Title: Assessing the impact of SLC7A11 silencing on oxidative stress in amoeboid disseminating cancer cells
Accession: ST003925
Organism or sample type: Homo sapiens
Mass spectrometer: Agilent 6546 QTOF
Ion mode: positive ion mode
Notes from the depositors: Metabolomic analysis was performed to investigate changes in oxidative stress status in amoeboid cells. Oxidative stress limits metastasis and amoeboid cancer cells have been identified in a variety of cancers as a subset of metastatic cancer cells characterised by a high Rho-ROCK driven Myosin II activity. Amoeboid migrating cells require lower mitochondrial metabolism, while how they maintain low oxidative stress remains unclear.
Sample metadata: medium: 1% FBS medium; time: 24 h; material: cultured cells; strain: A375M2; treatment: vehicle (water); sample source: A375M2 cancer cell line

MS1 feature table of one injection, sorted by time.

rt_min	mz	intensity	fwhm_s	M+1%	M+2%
8.17	616.003	7.2e3	5	-	-
8.17	200.058	7.1e3	4	-	-
8.17	442.020	7.1e3	5	-	-
8.17	150.022	7.0e3	5	-	-
8.17	153.051	7.0e3	4	-	-
8.17	647.937	7.0e3	6	-	-
8.17	867.045	7.0e3	4	-	-
8.17	353.216	6.6e3	4	-	-
8.17	326.051	6.6e3	5	-	-
8.17	341.912	6.3e3	4	-	-
8.17	113.059	6.3e3	4	-	-
8.17	155.996	5.9e3	4	-	-
8.17	320.119	5.8e3	4	-	-
8.17	596.001	5.8e3	5	-	-
8.19	343.986	1.1e4	6	-	-
8.19	211.143	1.1e4	6	-	-
8.19	354.274	9.4e3	4	-	-
8.19	112.037	6.9e3	9	-	-
8.20	136.075	8.9e3	6	-	-
8.20	360.139	7.3e3	6	-	-
8.20	385.243	6.3e3	4	-	-
8.22	521.333	2.7e4	4	-	-
8.22	243.182	2.3e4	4	-	-
8.22	123.116	2.1e4	5	-	-
8.22	100.075	1.4e4	14	-	-
8.22	125.036	1.1e4	10	-	-
8.22	301.125	6.3e3	5	-	-
8.24	669.027	1.5e4	3	-	-
8.24	844.988	1.1e4	3	-	-
8.24	277.091	6.5e3	6	-	-
8.24	465.127	5.6e3	7	-	-
8.25	383.191	2.2e4	5	26	-
8.25	471.205	1.4e4	3	-	-
8.25	449.222	8.4e3	4	-	-
8.27	904.216	1.8e4	13	-	-
8.27	199.070	1.6e4	6	-	-
8.27	239.084	1.5e4	13	-	-
8.27	433.409	1.4e4	6	42	-
8.27	1065.193	9.8e3	13	44	-
8.27	156.011	8.3e3	5	-	-
